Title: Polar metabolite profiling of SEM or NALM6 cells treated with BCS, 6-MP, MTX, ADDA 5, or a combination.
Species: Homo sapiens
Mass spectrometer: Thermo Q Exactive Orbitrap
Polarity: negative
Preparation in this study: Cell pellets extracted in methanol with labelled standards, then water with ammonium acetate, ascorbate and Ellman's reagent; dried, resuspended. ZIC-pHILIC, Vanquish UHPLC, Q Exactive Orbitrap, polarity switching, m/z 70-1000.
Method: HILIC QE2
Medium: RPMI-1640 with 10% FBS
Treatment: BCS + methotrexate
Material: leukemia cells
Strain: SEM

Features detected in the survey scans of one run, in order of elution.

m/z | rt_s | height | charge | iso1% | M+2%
295.068 | 570 | 2.6e5 | - | - | -
321.095 | 570 | 2.5e5 | - | - | -
387.068 | 570 | 2.2e5 | - | - | -
135.058 | 572 | 1.9e6 | - | - | -
247.046 | 572 | 1.7e6 | - | - | -
292.068 | 572 | 1.3e6 | 1 | 15 | -
141.021 | 572 | 8.4e5 | - | - | -
153.069 | 572 | 6.9e5 | - | - | -
153.021 | 572 | 6.5e5 | - | - | -
222.044 | 572 | 3.5e5 | - | - | -
229.036 | 572 | 3.4e5 | - | - | -
140.037 | 572 | 3.4e5 | - | - | -
278.053 | 572 | 2.9e5 | - | - | -
337.080 | 572 | 2.8e5 | - | - | -
346.063 | 572 | 2.7e5 | - | - | -
345.049 | 572 | 2.6e5 | - | - | -
259.057 | 572 | 2.6e5 | - | - | -
227.068 | 572 | 2.4e5 | - | - | -
319.049 | 572 | 2.4e5 | - | - | -
257.079 | 572 | 2.0e5 | - | - | -
279.073 | 572 | 1.9e5 | - | - | -
361.024 | 572 | 1.9e5 | - | - | -
429.082 | 572 | 1.8e5 | - | - | -
497.100 | 572 | 1.7e5 | - | - | -
338.093 | 572 | 1.7e5 | - | - | -
337.992 | 572 | 1.6e5 | - | - | -
508.098 | 572 | 1.5e5 | - | - | -
319.070 | 572 | 1.5e5 | - | - | -
321.047 | 573 | 1.7e6 | 1 | 11 | -
374.043 | 573 | 1.8e6 | - | - | -
219.052 | 573 | 8.4e5 | - | - | -
231.052 | 573 | 6.8e5 | - | - | -
338.074 | 573 | 6.6e5 | - | - | -
169.016 | 573 | 6.3e5 | - | - | -
369.057 | 573 | 6.0e5 | - | - | -
392.053 | 573 | 5.8e5 | - | - | -
391.089 | 573 | 4.9e5 | 1 | 20 | -
259.046 | 573 | 4.4e5 | - | - | -
262.057 | 573 | 3.8e5 | - | - | -
322.079 | 573 | 2.7e5 | - | - | -
288.084 | 573 | 2.6e5 | - | - | -
256.066 | 573 | 2.3e5 | - | - | -
233.155 | 573 | 2.3e5 | - | - | -
381.069 | 573 | 2.1e5 | - | - | -
472.056 | 573 | 1.9e5 | - | - | -
291.994 | 573 | 1.8e5 | - | - | -
441.090 | 573 | 1.7e5 | - | - | -
424.112 | 573 | 1.5e5 | - | - | -
272.042 | 573 | 1.5e5 | - | - | -
349.079 | 573 | 1.5e5 | - | - | -
308.063 | 574 | 1.5e5 | - | - | -
393.049 | 574 | 2.1e6 | 1 | 11 | 7
201.022 | 574 | 4.6e5 | - | - | -
392.065 | 574 | 4.1e5 | 1 | 40 | -
287.041 | 574 | 2.9e5 | - | - | -
327.035 | 574 | 2.8e5 | - | - | -
389.085 | 574 | 2.4e5 | - | - | -
248.042 | 574 | 2.4e5 | - | - | -
245.040 | 574 | 2.0e5 | - | - | -
243.063 | 574 | 1.9e5 | - | - | -
545.138 | 574 | 1.9e5 | - | - | -
377.084 | 574 | 1.9e5 | - | - | -
281.052 | 574 | 1.8e5 | - | - | -
290.052 | 574 | 1.7e5 | - | - | -
383.988 | 574 | 1.6e5 | - | - | -
278.999 | 574 | 1.5e5 | - | - | -
368.056 | 576 | 2.3e6 | - | - | -
182.010 | 576 | 1.9e6 | - | - | -
534.123 | 576 | 1.8e6 | 1 | 23 | -
249.062 | 576 | 1.1e6 | - | - | -
344.060 | 576 | 7.4e5 | - | - | -
358.091 | 576 | 4.4e5 | - | - | -
138.987 | 576 | 4.1e5 | - | - | -
259.985 | 576 | 3.5e5 | - | - | -
206.031 | 576 | 3.5e5 | - | - | -
364.992 | 576 | 2.8e5 | - | - | -
226.019 | 576 | 2.8e5 | - | - | -
321.083 | 576 | 2.4e5 | - | - | -
426.070 | 576 | 2.0e5 | - | - | -
291.036 | 576 | 1.7e5 | - | - | -
390.998 | 576 | 1.7e5 | - | - | -
229.083 | 576 | 1.5e5 | - | - | -
130.024 | 577 | 1.2e6 | - | - | -
573.032 | 577 | 1.0e6 | 1 | 35 | 9
74.025 | 577 | 6.3e5 | - | - | -
125.026 | 577 | 4.5e5 | - | - | -
210.035 | 577 | 4.1e5 | - | - | -
333.068 | 577 | 3.7e5 | - | - | -
185.988 | 577 | 3.3e5 | - | - | -
408.060 | 577 | 2.5e5 | - | - | -
177.042 | 577 | 2.2e5 | - | - | -
228.052 | 577 | 2.1e5 | - | - | -
409.009 | 577 | 1.5e5 | - | - | -
550.118 | 579 | 7.8e5 | 1 | 17 | 4
323.063 | 579 | 2.2e6 | - | - | -
175.034 | 579 | 2.2e6 | - | - | -
152.061 | 579 | 1.7e6 | - | - | -
290.991 | 579 | 8.0e5 | - | - | -
319.079 | 579 | 7.8e5 | - | - | -
427.054 | 579 | 6.3e5 | - | - | -
